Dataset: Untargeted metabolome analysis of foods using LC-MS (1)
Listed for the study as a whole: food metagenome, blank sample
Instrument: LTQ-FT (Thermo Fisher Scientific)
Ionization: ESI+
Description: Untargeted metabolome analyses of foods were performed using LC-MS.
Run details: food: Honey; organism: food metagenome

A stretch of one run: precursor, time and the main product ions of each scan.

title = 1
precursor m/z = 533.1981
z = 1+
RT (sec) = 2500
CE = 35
• 281.2335 <5>
• 293.2043 <3>
• 301.1072 <2>
• 304.9592 <2>
• 347.1497 <13>
• 353.3491 <16>
• 371.3456 <35>
• 373.0828 <2>
• 383.3849 <3>
• 385.3102 <3>
• 394.0903 <3>
• 413.3787 <17>
• 414.4337 <5>
• 420.3787 <2>
• 432.0369 <2>
• 443.0787 <57>
• 444.5339 <3>
• 454.7815 <4>
• 458.9661 <2>
• 461.4327 <2>
• 466.3224 <10>
• 467.4503 <7>
• 469.1956 <2>
• 471.0114 <11>
• 472.0582 <4>
• 473.2809 <24>
• 485.3677 <2>
• 496.3861 <6>
• 497.2227 <4>
• 502.5255 <1>
• 505.4990 <2>
• 514.3997 <34>
• 515.3596 <100>
• 516.3572 <13>
• 522.0209 <4>
• 524.0477 <2>
END

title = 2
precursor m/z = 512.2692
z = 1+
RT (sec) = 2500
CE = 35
• 153.0159 <94>
• 183.0877 <9>
• 231.8102 <30>
• 235.2164 <9>
• 300.1689 <15>
• 314.3619 <27>
• 332.2584 <35>
• 357.3514 <14>
• 365.1469 <12>
• 387.8557 <15>
• 394.2147 <14>
• 425.1636 <12>
• 428.1824 <14>
• 430.7116 <13>
• 435.1260 <43>
• 441.0278 <14>
• 466.4437 <70>
• 474.1228 <54>
• 476.3913 <100>
• 490.6977 <70>
• 495.4475 <52>
END

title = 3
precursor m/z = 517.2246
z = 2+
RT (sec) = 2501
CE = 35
• 304.9880 <3>
• 355.2509 <100>
• 356.2997 <8>
• 365.1207 <26>
• 366.0473 <1>
• 457.4370 <1>
• 499.1550 <1>
END

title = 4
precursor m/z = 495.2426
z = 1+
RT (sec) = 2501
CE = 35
• 153.0010 <44>
• 171.0148 <24>
• 232.1445 <3>
• 234.1764 <6>
• 274.2483 <10>
• 297.2441 <6>
• 315.1844 <39>
• 325.1335 <42>
• 333.3427 <32>
• 338.3817 <7>
• 351.1740 <55>
• 360.4183 <9>
• 369.2189 <9>
• 376.2242 <7>
• 379.2598 <6>
• 392.3541 <13>
• 410.9837 <10>
• 415.1057 <28>
• 421.3210 <6>
• 434.3423 <14>
• 435.1367 <7>
• 446.3417 <15>
• 458.5027 <16>
• 459.1429 <4>
• 467.3987 <7>
• 473.9871 <10>
• 476.7654 <100>
• 477.4546 <12>
END

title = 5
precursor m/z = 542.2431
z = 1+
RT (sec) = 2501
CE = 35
• 186.9348 <10>
• 201.0571 <5>
• 221.9054 <22>
• 326.3152 <6>
• 344.3589 <6>
• 362.2620 <16>
• 366.1216 <6>
• 370.1396 <21>
• 380.0886 <12>
• 401.1564 <7>
• 404.9318 <5>
• 406.1671 <7>
• 413.3025 <6>
• 416.3066 <11>
• 418.3778 <13>
• 422.3886 <7>
• 427.2208 <12>
• 446.2044 <4>
• 452.2717 <11>
• 453.1455 <21>
• 458.2687 <21>
• 470.2911 <12>
• 473.6613 <11>
• 480.0439 <16>
• 482.1508 <4>
• 488.8060 <8>
• 494.2402 <13>
• 498.2657 <9>
• 506.4214 <22>
• 507.2310 <100>
• 512.1783 <5>
• 512.8201 <4>
• 524.3082 <94>
• 525.2634 <23>
• 533.3679 <7>
END

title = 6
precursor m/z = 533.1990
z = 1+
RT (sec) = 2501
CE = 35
• 193.0093 <3>
• 206.1861 <4>
• 303.3196 <3>
• 327.1205 <2>
• 328.1766 <3>
• 344.3035 <4>
• 347.1929 <8>
• 353.3014 <3>
• 355.1619 <3>
• 367.9313 <2>
• 369.0018 <7>
• 370.6572 <25>
• 371.2717 <64>
• 386.4024 <2>
• 389.3287 <3>
• 390.0893 <4>
• 417.3077 <2>
• 419.2060 <7>
• 421.2144 <2>
• 433.0615 <2>
• 437.6861 <2>
• 443.2108 <17>
• 448.2938 <7>
• 455.2230 <6>
• 462.4254 <7>
• 467.1703 <7>
• 468.4050 <3>
• 472.1639 <2>
• 473.2615 <23>
• 485.3298 <10>
• 497.0768 <30>
• 506.0480 <2>
• 514.2194 <30>
• 515.2835 <100>
• 516.6539 <4>
• 523.7476 <4>
END

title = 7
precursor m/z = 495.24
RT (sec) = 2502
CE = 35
• 163.0037 <12>
• 284.9178 <10>
• 296.9628 <7>
• 313.1733 <26>
• 324.8415 <100>
• 332.2859 <37>
• 333.2401 <13>
• 477.3781 <78>
• 482.2037 <11>
END

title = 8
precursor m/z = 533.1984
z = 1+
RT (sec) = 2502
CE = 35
• 187.1960 <2>
• 258.0115 <2>
• 283.9281 <4>
• 294.3456 <3>
• 323.3192 <2>
• 334.1112 <5>
• 351.2438 <4>
• 353.0454 <9>
• 369.2801 <4>
• 371.3629 <41>
• 372.3673 <2>
• 388.3768 <2>
• 401.4872 <3>
• 407.8263 <3>
• 412.7374 <3>
• 413.3784 <2>
• 421.7026 <3>
• 425.2501 <4>
• 442.5115 <5>
• 443.3015 <41>
• 445.3372 <3>
• 470.5596 <6>
• 471.4794 <9>
• 473.4532 <25>
• 479.3652 <6>
• 487.4654 <4>
• 488.5491 <11>
• 490.5142 <4>
• 496.5883 <9>
• 497.2679 <10>
• 501.4241 <3>
• 503.3026 <3>
• 514.4630 <64>
• 515.2806 <100>
• 516.2642 <5>
• 524.2853 <3>
END

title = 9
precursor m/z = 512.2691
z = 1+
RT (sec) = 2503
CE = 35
• 154.0232 <6>
• 257.1154 <7>
• 269.1312 <2>
• 271.0188 <7>
• 279.3426 <3>
• 286.1852 <8>
• 318.3884 <5>
• 326.2848 <3>
• 333.1492 <6>
• 335.7966 <5>
• 339.2203 <5>
• 350.6604 <9>
• 353.2305 <4>
• 363.4128 <1>
• 392.8996 <2>
• 398.4616 <3>
• 400.4402 <2>
• 408.4340 <5>
• 423.2218 <5>
• 453.1617 <8>
• 458.9289 <2>
• 467.3972 <4>
• 468.1816 <2>
• 471.4638 <3>
• 473.8322 <11>
• 477.3871 <4>
• 480.3765 <2>
• 483.3818 <5>
• 484.2553 <3>
• 495.2897 <100>
• 496.1539 <39>
• 504.9781 <10>
END

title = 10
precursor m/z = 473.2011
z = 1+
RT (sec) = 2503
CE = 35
• 145.0452 <3>
• 164.8690 <4>
• 166.7959 <5>
• 185.2027 <5>
• 247.2291 <6>
• 281.1367 <3>
• 293.0342 <25>
• 299.1031 <3>
• 311.1723 <53>
• 315.2893 <5>
• 329.3607 <7>
• 346.1046 <3>
• 353.3753 <9>
• 367.2711 <3>
• 368.7711 <3>
• 370.9565 <4>
• 377.0525 <3>
• 383.1386 <8>
• 384.4514 <3>
• 389.4506 <4>
• 400.9242 <7>
• 404.1379 <4>
• 407.2361 <8>
• 410.3029 <3>
• 411.2776 <3>
• 419.1237 <6>
• 428.3696 <17>
• 429.2379 <12>
• 437.1931 <32>
• 443.1096 <4>
• 445.0609 <6>
• 452.8456 <4>
• 454.3047 <32>
• 455.2404 <100>
• 456.2343 <6>
• 463.9545 <7>
END

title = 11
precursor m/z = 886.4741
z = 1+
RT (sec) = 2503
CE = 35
• 413.2966 <5>
• 438.1378 <1>
• 474.5462 <4>
• 501.8688 <2>
• 518.9871 <1>
• 526.4954 <2>
• 538.5145 <2>
• 609.1862 <1>
• 673.1465 <2>
• 717.5225 <3>
• 724.4651 <10>
• 735.4299 <15>
• 740.6494 <1>
• 742.0990 <2>
• 753.2689 <36>
• 753.8932 <3>
• 767.5460 <2>
• 771.2755 <8>
• 802.4125 <7>
• 832.4889 <8>
• 835.8343 <8>
• 842.7616 <2>
• 850.3937 <32>
• 851.0153 <1>
• 859.1680 <2>
• 868.4366 <100>
• 875.4248 <8>
END

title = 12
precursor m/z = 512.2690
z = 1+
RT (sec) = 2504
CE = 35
• 153.1664 <5>
• 164.1481 <2>
• 189.8850 <5>
• 202.0888 <2>
• 212.2489 <2>
• 249.3131 <5>
• 261.3043 <2>
• 264.9631 <2>
• 272.1158 <8>
• 287.7610 <9>
• 291.1125 <3>
• 321.2233 <5>
• 325.2569 <4>
• 326.0857 <3>
• 332.3796 <12>
• 341.3517 <5>
• 350.4113 <12>
• 365.4205 <2>
• 406.2004 <4>
• 409.9413 <3>
• 411.0113 <2>
• 414.2686 <6>
• 433.3442 <5>
• 441.4282 <3>
• 444.3710 <4>
• 451.0674 <14>
• 453.4850 <3>
• 465.6849 <5>
• 469.4553 <7>
• 477.3026 <14>
• 481.2406 <6>
• 484.3641 <6>
• 490.9598 <5>
• 492.0184 <13>
• 495.1861 <100>
• 495.9916 <55>
END

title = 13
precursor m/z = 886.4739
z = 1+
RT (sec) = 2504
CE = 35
• 413.2817 <4>
• 438.2856 <2>
• 456.2332 <3>
• 472.1245 <2>
• 586.4695 <1>
• 606.2881 <1>
• 629.6908 <1>
• 699.0856 <2>
• 716.6065 <1>
• 717.5695 <4>
• 723.4837 <2>
• 724.5488 <7>
• 735.4428 <17>
• 753.3799 <57>
• 771.4476 <21>
• 782.4260 <1>
• 797.7479 <2>
• 799.0472 <3>
• 802.4898 <9>
• 832.7283 <7>
• 841.9251 <2>
• 843.9849 <2>
• 845.8837 <3>
• 847.9759 <2>
• 850.3716 <60>
• 851.0505 <1>
• 857.0073 <11>
• 868.3921 <100>
• 869.0131 <2>
END

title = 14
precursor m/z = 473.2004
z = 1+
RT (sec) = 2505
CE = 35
• 164.9559 <3>
• 182.8682 <4>
• 198.2190 <5>
• 235.1231 <4>
• 267.2915 <3>
• 272.9684 <6>
• 293.1278 <17>
• 295.2516 <3>
• 311.1494 <48>
• 327.3864 <6>
• 329.1367 <11>
• 341.1029 <4>
• 345.2506 <6>
• 350.2572 <3>
• 353.2881 <7>
• 357.3339 <10>
• 377.2308 <3>
• 383.3273 <26>
• 390.9825 <3>
• 392.0541 <6>
• 402.2655 <3>
• 404.2813 <5>
• 407.0106 <9>
• 411.2198 <8>
• 413.2473 <7>
• 419.2778 <18>
• 427.3774 <6>
• 428.7639 <9>
• 429.3908 <6>
• 436.9847 <53>
• 437.7982 <4>
• 445.1419 <5>
• 454.4413 <30>
• 455.3225 <100>
• 456.3264 <8>
• 463.8765 <4>
END

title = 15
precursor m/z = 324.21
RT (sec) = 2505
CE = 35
• 212.1441 <2>
• 268.1690 <100>
• 306.1119 <3>
END

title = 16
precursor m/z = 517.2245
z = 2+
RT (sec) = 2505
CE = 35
• 203.0493 <2>
• 280.4900 <1>
• 299.1423 <1>
• 305.2665 <2>
• 338.0833 <2>
• 348.0989 <2>
• 355.3265 <89>
• 356.2484 <100>
• 357.3116 <9>
• 363.1622 <1>
• 365.1693 <25>
• 366.3240 <26>
• 397.8597 <1>
• 404.3530 <1>
• 409.3128 <1>
• 415.6696 <1>
• 421.0937 <2>
• 474.2679 <1>
• 482.1445 <3>
• 483.1363 <1>
• 500.1611 <5>
• 509.7209 <1>
• 673.0552 <1>
• 978.0425 <1>
END

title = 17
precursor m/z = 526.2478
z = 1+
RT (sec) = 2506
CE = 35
• 152.9655 <3>
• 170.8466 <4>
• 251.2999 <2>
• 280.1693 <5>
• 310.9903 <5>
• 315.8051 <4>
• 329.1716 <5>
• 337.3151 <2>
• 345.3775 <3>
• 350.2462 <2>
• 365.1037 <5>
• 383.0905 <6>
• 394.4020 <4>
• 396.4548 <4>
• 411.0922 <21>
• 418.3121 <6>
• 425.1010 <4>
• 426.6641 <7>
• 432.1218 <6>
• 436.7204 <13>
• 437.4276 <6>
• 454.2011 <9>
• 455.2139 <45>
• 472.3943 <27>
• 473.1808 <60>
• 478.5050 <4>
• 483.0397 <3>
• 491.0192 <100>
• 494.3605 <12>
• 496.5914 <3>
• 497.3954 <4>
• 505.3604 <11>
• 507.8196 <16>
• 508.4938 <26>
• 509.1359 <2>
• 516.8815 <6>
END

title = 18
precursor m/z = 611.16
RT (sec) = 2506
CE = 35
• 251.7980 <9>
• 261.8754 <21>
• 287.2834 <98>
• 303.1183 <68>
• 310.8996 <7>
• 334.2523 <5>
• 366.1046 <7>
• 401.3937 <22>
• 429.2054 <7>
• 449.1631 <69>
• 465.1472 <51>
• 487.4263 <7>
• 491.7628 <10>
• 501.1506 <11>
• 503.5272 <26>
• 506.5804 <19>
• 530.4479 <11>
• 544.0338 <14>
• 550.1115 <20>
• 553.0814 <17>
• 564.2858 <40>
• 566.4548 <5>
• 567.0798 <22>
• 581.4298 <10>
• 590.1076 <7>
• 591.6881 <10>
• 593.0527 <100>
• 594.2234 <16>
END

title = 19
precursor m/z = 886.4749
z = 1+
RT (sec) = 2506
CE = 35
• 362.0078 <3>
• 397.2206 <2>
• 413.2881 <6>
• 570.3923 <4>
• 643.3004 <5>
• 662.3997 <2>
• 681.2785 <3>
• 717.6900 <2>
• 724.5297 <2>
• 735.3839 <13>
• 753.4028 <43>
• 771.1498 <10>
• 790.2773 <2>
• 802.6164 <6>
• 826.0381 <2>
• 832.3998 <17>
• 849.9183 <15>
• 850.5199 <58>
• 851.1415 <2>
• 868.4096 <100>
• 869.3088 <1>
• 874.3878 <24>
END

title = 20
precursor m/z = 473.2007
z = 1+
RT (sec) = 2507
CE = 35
• 167.0287 <7>
• 168.9603 <2>
• 200.8426 <5>
• 211.1838 <1>
• 213.2151 <4>
• 228.0228 <2>
• 253.1845 <1>
• 265.1460 <2>
• 293.2239 <25>
• 299.7550 <9>
• 311.1392 <45>
• 314.1522 <2>
• 327.2715 <8>
• 329.1940 <4>
• 345.0285 <4>
• 347.1389 <2>
• 353.0983 <1>
• 364.3504 <5>
• 365.3108 <4>
• 371.2302 <5>
• 377.2189 <1>
• 380.2080 <6>
• 390.4633 <1>
• 401.1459 <3>
• 411.3547 <14>
• 413.1693 <3>
• 417.4134 <3>
• 419.2176 <16>
• 424.0324 <1>
• 427.3230 <13>
• 428.0414 <8>
• 429.1487 <6>
• 437.1023 <40>
• 455.2150 <100>
• 456.3469 <5>
• 463.6533 <2>
END

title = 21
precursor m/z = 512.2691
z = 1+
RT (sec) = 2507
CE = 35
• 304.2369 <20>
• 320.8490 <16>
• 333.1681 <10>
• 334.3399 <4>
• 350.4340 <12>
• 351.3243 <7>
• 354.9957 <6>
• 359.3742 <11>
• 386.2656 <5>
• 394.2132 <6>
• 405.3519 <15>
• 410.4550 <22>
• 422.2634 <27>
• 427.2641 <6>
• 437.4194 <10>
• 455.2201 <3>
• 459.9375 <5>
• 467.3412 <7>
• 471.6646 <10>
• 477.5251 <18>
• 481.3425 <3>
• 495.4760 <100>
• 496.1793 <4>
END

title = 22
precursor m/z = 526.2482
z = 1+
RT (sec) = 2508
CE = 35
• 153.0161 <26>
• 162.1746 <11>
• 178.9114 <10>
• 219.9607 <8>
• 241.0648 <7>
• 255.2607 <8>
• 267.1653 <18>
• 277.0917 <19>
• 327.0098 <13>
• 328.9574 <23>
• 346.4129 <27>
• 373.0502 <22>
• 374.0988 <12>
• 376.2830 <8>
• 388.0075 <10>
• 397.3179 <10>
• 411.0839 <8>
• 413.0879 <10>
• 419.0884 <13>
• 420.9315 <27>
• 437.5089 <11>
• 448.4850 <24>
• 455.0514 <14>
• 462.2542 <13>
• 466.4567 <13>
• 467.2703 <17>
• 472.8389 <72>
• 482.3989 <9>
• 491.0539 <55>
• 494.7407 <18>
• 495.5023 <29>
• 496.1746 <8>
• 501.3097 <15>
• 502.9378 <15>
• 508.4284 <100>
• 516.8523 <16>
END

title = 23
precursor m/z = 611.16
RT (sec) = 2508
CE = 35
• 222.1679 <8>
• 287.2485 <9>
• 303.1063 <17>
• 315.3169 <17>
• 370.2718 <9>
• 395.2672 <15>
• 403.6982 <8>
• 423.5096 <7>
• 432.2997 <7>
• 439.7354 <12>
• 449.0715 <87>
• 450.3015 <7>
• 456.2612 <22>
• 464.8885 <7>
• 477.9849 <6>
• 482.5114 <10>
• 485.7997 <7>
• 490.3151 <14>
• 491.3983 <24>
• 508.7463 <31>
• 520.3675 <11>
• 522.6466 <8>
• 529.2527 <9>
• 537.2957 <9>
• 550.3079 <22>
• 551.5344 <13>
• 557.4772 <7>
• 559.5073 <8>
• 565.2712 <7>
• 571.2774 <9>
• 574.4736 <47>
• 575.4509 <24>
• 578.7330 <10>
• 592.2307 <100>
• 593.2978 <85>
• 594.3604 <15>
END

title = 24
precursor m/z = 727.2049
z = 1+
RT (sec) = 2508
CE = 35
• 287.3480 <76>
• 299.1299 <14>
• 329.4022 <17>
• 364.3233 <17>
• 377.1464 <21>
• 433.1377 <35>
• 449.0066 <21>
• 451.2798 <27>
• 474.2707 <38>
• 486.0979 <14>
• 545.9849 <33>
• 547.5709 <28>
• 562.5203 <31>
• 563.4099 <20>
• 565.0031 <100>
• 579.5770 <12>
• 580.6746 <16>
• 594.7426 <29>
• 600.1219 <13>
• 601.4089 <20>
• 619.1156 <24>
• 622.1874 <19>
• 636.5798 <15>
• 637.4944 <29>
• 647.3577 <28>
• 662.3563 <19>
• 668.3616 <24>
• 668.9734 <53>
• 681.3597 <32>
• 682.9931 <19>
• 691.2691 <29>
• 694.5563 <15>
• 707.8413 <13>
• 708.4590 <32>
• 709.5284 <85>
• 717.3946 <25>
END

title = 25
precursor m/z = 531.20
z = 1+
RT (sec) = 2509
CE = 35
• 351.3205 <2>
• 369.1643 <41>
• 370.0909 <3>
• 381.1203 <1>
• 411.3253 <8>
• 423.2554 <1>
• 441.3286 <14>
• 453.4635 <2>
• 465.4406 <1>
• 471.2969 <49>
• 472.3574 <5>
• 483.3405 <7>
• 485.3417 <1>
• 495.3999 <9>
• 501.3635 <7>
• 512.4359 <5>
• 513.3212 <100>
• 514.3962 <4>
• 521.9445 <1>
END

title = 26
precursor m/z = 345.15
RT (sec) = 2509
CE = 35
• 104.9249 <2>
• 118.9108 <3>
• 127.0234 <8>
• 136.8730 <3>
• 154.9841 <5>
• 165.0977 <28>
• 174.9839 <2>
• 183.0085 <66>
• 191.0695 <3>
• 200.9553 <41>
• 213.1278 <4>
• 216.1780 <2>
• 216.9107 <3>
• 227.0666 <2>
• 244.1350 <5>
• 245.0914 <4>
• 261.1594 <2>
• 263.2152 <2>
• 272.0681 <2>
• 272.9291 <4>
• 278.9037 <5>
• 281.2223 <2>
• 283.1090 <2>
• 289.9503 <2>
• 291.1004 <28>
• 297.1335 <2>
• 298.9694 <2>
• 303.1750 <2>
• 309.0678 <29>
• 315.1097 <2>
• 317.0755 <3>
• 318.8247 <2>
• 327.1068 <100>
• 328.1602 <7>
• 334.0072 <2>
• 335.7661 <3>
END

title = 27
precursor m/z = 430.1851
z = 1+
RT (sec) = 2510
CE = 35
• 326.1348 <100>
• 412.2968 <8>
END

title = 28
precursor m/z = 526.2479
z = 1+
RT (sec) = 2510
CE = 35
• 153.0118 <7>
• 161.9930 <15>
• 213.0736 <7>
• 259.0020 <10>
• 266.1821 <6>
• 269.2358 <18>
• 277.3381 <9>
• 301.2501 <8>
• 329.2060 <5>
• 343.0460 <9>
• 349.2750 <14>
• 355.3392 <16>
• 360.1929 <12>
• 365.2000 <6>
• 375.0460 <11>
• 385.3537 <7>
• 392.6680 <24>
• 400.3274 <9>
• 403.6589 <8>
• 410.9918 <38>
• 421.1282 <55>
• 433.7650 <6>
• 436.4665 <8>
• 448.1293 <13>
• 455.2822 <54>
• 472.3127 <10>
• 473.1630 <88>
• 478.5729 <11>
• 481.2014 <7>
• 482.0773 <13>
• 490.3247 <64>
• 491.2421 <56>
• 496.1934 <21>
• 497.8403 <22>
• 503.0212 <14>
• 508.2907 <100>
END

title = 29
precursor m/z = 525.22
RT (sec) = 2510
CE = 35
• 300.2909 <8>
• 331.1282 <8>
• 332.2164 <3>
• 345.1482 <23>
• 354.3561 <11>
• 380.9415 <6>
• 413.2783 <10>
• 436.3337 <4>
• 470.9412 <6>
• 481.1473 <8>
• 482.5536 <7>
• 489.3937 <10>
• 495.5245 <5>
• 496.3040 <6>
• 507.2111 <100>
• 508.4832 <3>
• 515.6854 <19>
END

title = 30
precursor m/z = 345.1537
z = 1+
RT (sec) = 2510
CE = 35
• 119.0350 <1>
• 121.0867 <1>
• 127.0398 <12>
• 137.1103 <5>
• 144.9766 <3>
• 164.9791 <16>
• 177.0385 <1>
• 183.0141 <64>
• 201.0573 <41>
• 213.0894 <4>
• 220.9061 <3>
• 222.1936 <2>
• 229.0658 <1>
• 243.2088 <1>
• 244.1841 <2>
• 245.1592 <2>
• 255.0837 <2>
• 259.2804 <1>
• 263.1791 <2>
• 280.6879 <1>
• 291.0186 <30>
• 292.0081 <2>
• 297.3517 <4>
• 303.3285 <3>
• 309.1550 <24>
• 317.3332 <5>
• 327.1210 <100>
• 328.1772 <2>
• 335.7448 <3>
END
